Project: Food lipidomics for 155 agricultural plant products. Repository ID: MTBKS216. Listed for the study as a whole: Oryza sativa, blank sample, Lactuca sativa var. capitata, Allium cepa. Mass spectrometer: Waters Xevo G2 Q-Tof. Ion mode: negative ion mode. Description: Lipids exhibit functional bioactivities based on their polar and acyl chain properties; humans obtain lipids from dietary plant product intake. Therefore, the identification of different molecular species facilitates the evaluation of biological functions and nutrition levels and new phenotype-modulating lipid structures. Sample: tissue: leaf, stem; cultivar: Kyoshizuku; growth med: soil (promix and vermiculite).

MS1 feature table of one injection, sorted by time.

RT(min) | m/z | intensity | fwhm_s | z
0.21 | 221.846 | 8.0e2 | 4 | -
0.22 | 146.968 | 9.4e2 | 2 | -
0.24 | 341.091 | 6.2e3 | 8 | -
0.24 | 456.154 | 1.0e3 | 8 | -
0.24 | 355.105 | 9.7e3 | 5 | 1
0.24 | 385.114 | 1.1e3 | 5 | -
0.24 | 158.981 | 8.9e2 | 5 | 1
0.26 | 767.388 | 5.8e4 | 7 | 1
0.26 | 325.096 | 9.6e3 | 5 | 1
0.26 | 112.989 | 4.9e3 | 7 | 1
0.26 | 577.231 | 2.1e3 | 7 | -
0.26 | 781.408 | 1.6e3 | 7 | -
0.26 | 219.052 | 1.6e3 | 7 | -
0.26 | 835.374 | 9.2e2 | 7 | -
0.29 | 173.011 | 1.9e4 | 6 | 1
0.29 | 143.000 | 1.0e4 | 6 | -
0.29 | 111.008 | 8.3e2 | 6 | -
0.31 | 605.336 | 6.9e3 | 9 | 1
0.35 | 784.382 | 9.0e3 | 6 | 1
0.35 | 757.360 | 5.9e3 | 6 | 1
0.39 | 622.324 | 1.2e3 | 4 | 1
0.40 | 176.845 | 9.9e2 | 21 | -
0.42 | 180.841 | 7.9e2 | 3 | -
0.45 | 178.843 | 1.6e3 | 28 | -
0.50 | 219.844 | 9.2e2 | 3 | -
0.56 | 221.844 | 8.5e2 | 8 | -
0.65 | 197.809 | 9.6e2 | 7 | -
0.66 | 176.844 | 9.7e2 | 8 | -
0.71 | 221.843 | 8.6e2 | 9 | -
0.74 | 219.847 | 1.2e3 | 12 | -
0.74 | 109.040 | 8.3e2 | 3 | -
0.75 | 178.844 | 1.2e3 | 1 | -
0.81 | 197.810 | 1.0e3 | 13 | -
0.89 | 100.933 | 1.1e3 | 2 | -
0.91 | 221.843 | 1.1e3 | 11 | -
0.95 | 197.808 | 1.1e3 | 8 | -
1.02 | 219.848 | 1.3e3 | 12 | -
1.08 | 176.844 | 9.9e2 | 17 | -
1.11 | 219.846 | 1.3e3 | 5 | -
1.14 | 221.843 | 1.1e3 | 5 | -
